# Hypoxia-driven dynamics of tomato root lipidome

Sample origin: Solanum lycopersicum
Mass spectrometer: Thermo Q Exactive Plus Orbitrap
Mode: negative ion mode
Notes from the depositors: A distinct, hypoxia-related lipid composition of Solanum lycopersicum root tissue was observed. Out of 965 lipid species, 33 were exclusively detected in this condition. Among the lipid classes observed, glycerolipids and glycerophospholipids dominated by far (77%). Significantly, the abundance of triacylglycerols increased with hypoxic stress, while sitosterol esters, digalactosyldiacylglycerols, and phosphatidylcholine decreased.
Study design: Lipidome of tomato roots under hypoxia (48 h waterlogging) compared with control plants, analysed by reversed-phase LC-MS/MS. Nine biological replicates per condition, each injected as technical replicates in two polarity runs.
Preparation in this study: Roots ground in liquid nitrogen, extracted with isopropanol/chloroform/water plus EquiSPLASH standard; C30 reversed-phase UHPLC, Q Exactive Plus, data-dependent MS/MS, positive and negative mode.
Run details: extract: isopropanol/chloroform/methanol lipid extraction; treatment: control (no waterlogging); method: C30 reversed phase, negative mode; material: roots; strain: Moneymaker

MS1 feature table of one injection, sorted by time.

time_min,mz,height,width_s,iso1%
0.06,154.973,7.9e5,8,-
0.06,155.873,7.8e5,7,-
0.06,336.859,3.8e5,7,-
0.06,188.932,3.5e5,7,-
0.06,152.978,2.0e5,8,-
0.06,180.899,2.0e5,8,-
0.09,227.894,3.8e5,9,-
0.09,248.961,9.0e4,9,-
0.12,217.865,5.3e5,10,-
0.12,283.856,9.9e4,9,-
0.14,113.925,5.1e5,5,-
0.16,100.925,4.1e5,4,-
0.17,134.893,5.3e5,5,-
0.17,176.912,1.0e5,16,-
0.19,257.909,6.4e5,19,-
0.19,100.925,4.9e5,5,-
0.19,101.932,3.0e5,8,-
0.19,213.918,2.9e5,19,-
0.19,228.905,9.4e4,14,-
0.19,144.916,7.4e4,22,-
0.21,113.925,5.7e5,6,-
0.21,133.922,4.3e5,21,-
0.21,130.928,1.9e5,28,-
0.21,213.910,1.7e5,16,-
0.21,101.923,1.4e5,30,-
0.21,371.886,1.0e5,11,20
0.21,115.915,8.6e4,8,-
0.23,197.807,4.3e5,5,-
0.23,195.810,3.4e5,5,-
0.23,131.914,3.4e5,22,-
0.23,146.921,2.9e5,18,-
0.23,179.892,2.2e5,16,-
0.23,199.804,2.1e5,5,-
0.23,247.880,1.1e5,10,-
0.23,117.924,1.1e5,11,-
0.23,210.916,9.5e4,19,-
0.23,293.870,8.5e4,12,30
0.23,150.889,8.1e4,12,-
0.26,136.890,2.5e5,16,-
0.26,101.940,2.4e5,17,-
0.26,115.960,7.7e4,12,-
0.29,100.925,4.3e5,4,-
0.29,115.915,8.4e4,11,-
0.30,156.980,1.1e5,28,-
0.32,106.040,7.7e4,4,-
0.34,115.915,7.9e4,26,-
0.43,132.867,3.7e5,4,-
0.43,134.864,2.0e5,4,-
0.43,227.894,1.7e5,4,-
0.43,239.949,1.5e5,4,-
0.43,152.977,1.2e5,12,-
0.43,206.883,1.0e5,29,-
0.43,204.882,8.4e4,15,-
0.43,339.857,8.0e4,11,-
0.43,203.883,7.8e4,24,-
0.45,146.922,3.4e5,6,-
0.50,248.960,1.8e5,4,-
0.50,134.921,9.0e4,6,-
0.52,173.081,6.8e5,6,8
0.52,159.065,4.5e5,6,-
0.52,112.998,2.5e5,6,-
0.52,147.920,2.4e5,12,-
0.52,137.023,1.9e5,8,-
0.52,201.113,1.8e5,6,-
0.52,207.836,9.7e4,9,-
0.52,112.003,9.2e4,6,-
0.52,205.839,7.7e4,7,-
0.52,215.128,7.5e4,6,-
0.55,101.940,2.7e5,27,-
0.55,119.931,1.1e5,42,-
0.60,174.925,1.5e5,42,-
0.60,144.916,8.0e4,15,-
0.62,100.925,4.6e5,15,-
0.62,119.923,2.3e5,26,-
0.62,130.928,2.1e5,4,-
0.62,163.921,1.2e5,40,-
0.62,343.852,9.3e4,27,27
0.62,194.035,8.5e4,24,-
0.63,194.929,1.2e5,21,-
0.63,147.926,1.1e5,31,-
0.63,129.935,1.1e5,30,-
0.65,115.960,9.5e4,7,14
0.66,146.922,5.0e5,13,-
0.66,148.918,2.4e5,26,-
0.66,115.915,1.1e5,14,-
0.66,193.931,7.9e4,22,-
0.67,134.921,1.1e5,11,-
0.68,148.938,1.2e5,25,-
0.68,144.867,7.4e4,10,-
0.69,190.928,3.2e5,10,-
0.69,130.928,2.2e5,3,-
0.69,151.988,1.2e5,23,-
0.69,115.924,1.1e5,40,-
0.69,115.880,1.0e5,15,-
0.69,187.926,8.3e4,42,-
0.71,248.960,2.5e5,3,-
0.71,341.857,2.4e5,26,-
0.71,146.938,1.2e5,9,-
0.71,340.860,9.9e4,26,-
0.73,342.855,3.7e5,25,-
0.75,117.935,5.0e5,43,-
0.75,293.176,2.7e5,5,21
0.75,190.921,1.8e5,42,-
0.75,145.926,1.6e5,23,-
0.75,144.978,1.1e5,7,-
0.75,144.928,1.0e5,23,-
0.78,142.928,6.6e5,43,-
0.78,100.925,5.0e5,12,8
0.78,146.922,4.6e5,10,-
0.78,101.923,1.6e5,13,-
0.80,199.850,5.8e5,18,23
0.80,258.901,5.2e5,16,-
0.80,303.899,4.9e5,18,24
0.80,200.858,3.8e5,18,-
0.80,131.914,3.5e5,22,-
0.80,130.928,2.6e5,14,-
0.80,259.901,1.1e5,18,-
0.80,244.849,8.4e4,16,-
0.82,134.921,1.7e5,7,-
0.82,146.930,1.1e5,25,-
0.84,163.896,4.8e5,6,-
0.84,135.894,3.6e5,9,-
0.84,143.034,1.6e5,7,-
0.84,165.894,1.5e5,5,-
0.87,263.992,7.5e5,12,-
0.87,235.984,7.4e5,8,-
0.87,207.012,6.1e5,14,-
0.87,345.050,5.8e5,6,-
0.87,274.963,5.5e5,17,-
0.87,142.998,5.3e5,14,-
0.87,246.874,5.1e5,6,-
0.87,219.984,5.0e5,14,-
0.87,163.839,4.9e5,8,-
0.87,322.893,4.7e5,6,-
0.87,338.867,4.6e5,6,-
0.87,165.836,4.6e5,9,-
0.87,328.838,4.4e5,6,-
0.87,276.034,4.3e5,12,-
0.87,328.119,4.3e5,12,-
0.87,160.915,4.3e5,8,-
0.87,355.103,4.1e5,6,-
0.87,279.904,3.9e5,15,-
0.87,308.006,3.9e5,11,-
0.87,483.109,3.9e5,6,-
0.87,343.067,3.8e5,8,-
0.87,313.024,3.8e5,6,-
0.87,304.833,3.6e5,8,-
0.87,320.807,3.4e5,6,-
0.87,131.034,3.4e5,24,-
0.87,162.912,3.4e5,6,-
0.87,332.922,3.3e5,6,-
0.87,314.862,3.0e5,8,-
0.87,250.822,3.0e5,6,-
0.87,148.949,3.0e5,9,-
0.87,272.877,3.0e5,8,-
0.87,318.810,2.9e5,6,-
0.87,348.896,2.8e5,8,-
0.87,439.117,2.7e5,6,-
0.87,135.920,2.6e5,6,-
0.87,197.950,2.4e5,12,-
0.87,176.889,2.3e5,6,-
0.87,459.165,2.2e5,6,-
0.87,281.951,2.1e5,6,-
0.87,173.868,1.8e5,9,-
0.87,228.993,1.8e5,6,-
0.87,555.164,1.7e5,6,-
0.87,137.034,1.7e5,8,-
0.87,144.066,1.4e5,8,-
0.89,166.860,8.0e5,6,-
0.89,244.877,7.8e5,6,-
0.89,215.092,7.8e5,14,-
0.89,373.081,7.7e5,8,-
0.89,217.108,7.3e5,15,-
0.89,284.775,7.2e5,6,-
0.89,218.103,7.1e5,8,-
0.89,191.019,7.0e5,8,-
0.89,280.909,6.8e5,9,-
0.89,275.150,6.7e5,12,-
0.89,226.816,6.5e5,6,-
0.89,129.054,6.4e5,17,-
0.89,335.126,6.0e5,14,-
0.89,296.063,5.8e5,11,-
0.89,270.880,5.8e5,8,-
0.89,261.134,5.6e5,8,-
0.89,228.903,5.5e5,8,-
0.89,256.903,5.5e5,8,-
0.89,268.060,5.5e5,9,-
0.89,112.895,5.5e5,8,-
0.89,168.857,5.5e5,8,-
0.89,363.158,5.5e5,6,-
0.89,339.158,5.4e5,8,-
0.89,215.032,5.4e5,8,-
0.89,321.147,5.3e5,11,-
0.89,312.865,5.1e5,6,-
0.89,236.845,5.1e5,6,-
0.89,124.006,5.1e5,8,-
0.89,224.819,5.0e5,6,-
0.89,349.160,4.9e5,8,-
0.89,234.848,4.8e5,6,-
0.89,210.842,4.7e5,6,-
0.89,306.100,4.6e5,15,-
0.89,260.851,4.6e5,8,-
0.89,317.116,4.5e5,9,-
0.89,129.975,4.3e5,6,-
0.89,230.900,4.3e5,6,-
0.89,391.081,4.3e5,6,-
0.89,364.096,4.1e5,6,-
0.89,186.113,4.1e5,18,-
0.89,184.831,4.0e5,6,-
0.89,228.813,3.8e5,6,-
0.89,221.039,3.8e5,9,-
0.89,262.848,3.7e5,8,-
0.89,302.836,3.6e5,6,-
0.89,226.996,3.6e5,6,-
0.89,299.091,3.3e5,6,-
0.89,306.919,3.2e5,6,-
0.89,348.101,3.2e5,6,-
0.89,171.042,3.1e5,6,-
0.89,188.915,3.1e5,6,-
0.89,240.793,3.0e5,6,-
0.89,297.111,2.9e5,6,-
0.89,240.028,2.6e5,6,-
0.89,385.114,2.6e5,6,-
0.89,204.124,2.5e5,6,-
0.89,329.153,2.4e5,6,-
0.89,323.127,2.4e5,6,-
0.89,321.111,2.3e5,6,-
0.89,201.076,2.2e5,9,-
0.89,271.923,2.2e5,6,-
0.89,253.085,2.0e5,6,-
0.89,301.072,2.0e5,6,-
0.89,275.017,2.0e5,6,-
0.89,231.937,2.0e5,8,-
0.89,127.037,1.6e5,8,-
0.89,281.098,1.6e5,6,-
0.89,327.112,1.4e5,6,-
0.89,136.971,1.4e5,8,-
0.92,337.142,7.3e5,8,-
0.92,305.117,4.7e5,12,-
0.92,157.050,4.5e5,11,-
0.92,319.132,4.5e5,8,-
0.92,240.101,4.1e5,8,-
0.92,158.081,3.2e5,9,-
0.92,215.005,3.0e5,6,-
0.92,134.864,2.9e5,8,-
0.92,291.101,2.2e5,6,-
0.92,250.130,2.1e5,6,-
0.92,145.013,1.9e5,6,-
0.92,140.005,1.4e5,6,-
0.92,130.050,1.2e5,8,-
0.94,147.065,4.3e5,12,-
0.94,333.112,2.3e5,6,-
0.97,289.130,6.2e5,14,-
0.97,145.040,5.2e5,9,-
0.97,183.004,4.6e5,14,-
0.97,212.921,3.7e5,9,-
0.97,227.092,3.4e5,14,-
0.97,278.088,3.1e5,11,-
0.97,231.087,2.8e5,11,-
0.97,225.034,2.1e5,6,-
0.99,270.906,8.0e5,6,-
0.99,117.054,7.2e5,12,-
0.99,283.155,6.5e5,17,-
0.99,345.156,6.4e5,20,-
0.99,266.043,6.2e5,9,-
0.99,327.145,5.8e5,8,-
0.99,235.055,5.8e5,11,-
0.99,177.012,5.7e5,12,-
0.99,228.160,5.5e5,6,-
0.99,149.023,4.9e5,11,-
0.99,159.065,4.9e5,17,-
0.99,130.943,4.8e5,8,-
0.99,165.055,4.4e5,14,-
0.99,285.135,4.4e5,15,-
0.99,172.097,4.3e5,11,-
0.99,243.087,4.3e5,11,-
0.99,277.066,4.2e5,12,-
0.99,245.103,4.2e5,9,-
0.99,257.103,4.1e5,9,-
0.99,177.055,3.8e5,6,-
0.99,171.065,3.7e5,15,-
0.99,343.092,3.6e5,12,-
0.99,611.256,3.6e5,11,-
0.99,243.124,3.3e5,12,-
0.99,309.120,3.2e5,12,-
0.99,315.145,3.2e5,14,-
0.99,333.100,3.0e5,11,-
0.99,411.203,2.9e5,11,-
0.99,267.124,2.5e5,11,-
0.99,349.187,2.1e5,12,-
1.02,225.072,8.2e5,9,-
1.02,239.077,7.8e5,17,-
1.02,215.128,7.5e5,9,-
1.02,352.847,7.3e5,6,-
1.02,161.025,7.0e5,8,-
1.02,354.844,6.8e5,6,70
1.02,144.044,6.7e5,8,-
1.02,239.087,6.4e5,8,-
1.02,281.046,5.6e5,14,-
1.02,324.853,5.5e5,6,-
1.02,356.842,5.3e5,8,-
1.02,351.182,4.9e5,11,-
1.02,113.023,4.8e5,14,-
1.02,327.182,4.8e5,8,-
1.02,401.154,4.5e5,9,-
1.02,143.070,4.5e5,12,-
1.02,413.219,4.5e5,6,-
1.02,115.039,4.4e5,15,-
1.02,197.081,4.3e5,17,-
1.02,311.150,4.3e5,14,-
1.02,415.235,4.1e5,11,-
1.02,373.187,4.0e5,11,-
1.02,251.129,4.0e5,9,-
1.02,297.135,3.9e5,14,-
1.02,213.113,3.9e5,9,-
1.02,341.197,3.8e5,15,-
1.02,271.155,3.6e5,12,-
1.02,569.245,3.5e5,9,-
1.02,281.140,3.5e5,22,-
1.02,234.070,3.4e5,14,-
1.02,292.085,3.4e5,14,-
1.02,118.028,3.3e5,6,-
1.02,347.172,3.2e5,11,-
1.02,263.050,3.1e5,12,-
1.02,383.208,3.0e5,11,-
1.02,249.062,3.0e5,11,-
1.02,229.108,2.8e5,17,-
1.02,203.128,2.8e5,8,-
1.02,128.034,2.7e5,17,-
1.02,315.081,2.6e5,11,-
1.02,183.066,2.6e5,12,-
1.02,335.108,2.1e5,12,-
1.05,205.033,8.0e5,6,-
1.05,289.102,7.7e5,11,-
1.05,459.260,7.6e5,9,-
1.05,259.055,7.3e5,6,-
1.05,319.112,7.0e5,11,-
1.05,441.249,6.4e5,9,-
1.05,397.223,6.0e5,9,-
1.05,189.113,4.8e5,8,-
1.05,423.239,4.7e5,11,-
1.05,325.166,4.5e5,12,-
1.05,241.087,4.4e5,6,-
1.05,371.208,4.4e5,8,-
1.05,317.097,4.1e5,15,-
1.05,303.145,3.9e5,14,-
1.05,417.150,3.7e5,6,-
1.05,257.140,3.7e5,11,-
1.05,373.223,3.2e5,11,-
1.05,346.159,3.0e5,15,-
1.07,389.154,8.1e5,9,-
1.07,165.907,7.5e5,8,-
1.07,255.124,6.8e5,12,-
1.07,285.117,5.9e5,6,-
1.07,159.938,4.6e5,9,-
1.07,197.020,4.5e5,9,-
1.07,427.170,4.4e5,11,-
1.07,429.249,3.4e5,8,-
1.07,435.160,3.2e5,6,-
1.07,445.181,3.1e5,16,-
1.07,292.011,3.1e5,11,-
1.10,297.171,8.3e5,11,-
1.10,395.204,7.7e5,9,-
1.10,307.192,7.3e5,12,-
1.10,241.144,7.0e5,14,-
1.10,115.075,6.4e5,11,-
1.10,371.144,6.4e5,11,-
1.10,217.044,6.1e5,11,-
1.10,237.070,5.9e5,9,-
1.10,232.056,5.2e5,6,-
1.10,311.187,5.2e5,14,-
1.10,353.197,5.0e5,14,-
1.10,185.118,4.8e5,8,-
1.10,169.970,4.4e5,8,-
1.10,230.981,4.4e5,12,-
1.10,317.161,4.3e5,14,-
1.10,343.213,4.1e5,17,-
1.10,411.238,3.8e5,8,-
1.10,285.171,3.7e5,17,-
1.10,232.158,3.6e5,6,-
1.10,231.931,3.5e5,9,-
1.10,199.133,3.3e5,9,-
1.10,335.187,3.2e5,13,-
1.10,213.149,2.7e5,9,-
1.12,139.112,7.0e5,8,-
1.12,199.076,6.7e5,6,-
1.12,325.202,6.6e5,14,-
1.12,287.150,6.5e5,14,-
1.12,261.070,6.3e5,6,-
1.12,243.160,5.8e5,8,-
1.12,429.185,5.7e5,12,-
1.12,346.202,4.6e5,8,-
1.12,513.243,4.5e5,8,-
1.12,385.160,3.5e5,12,-
1.12,343.149,3.1e5,6,-
1.12,157.086,3.1e5,15,-
1.12,441.222,3.1e5,14,-
1.12,313.202,2.9e5,6,-
1.12,371.244,2.5e5,6,-
1.12,397.160,2.4e5,9,-
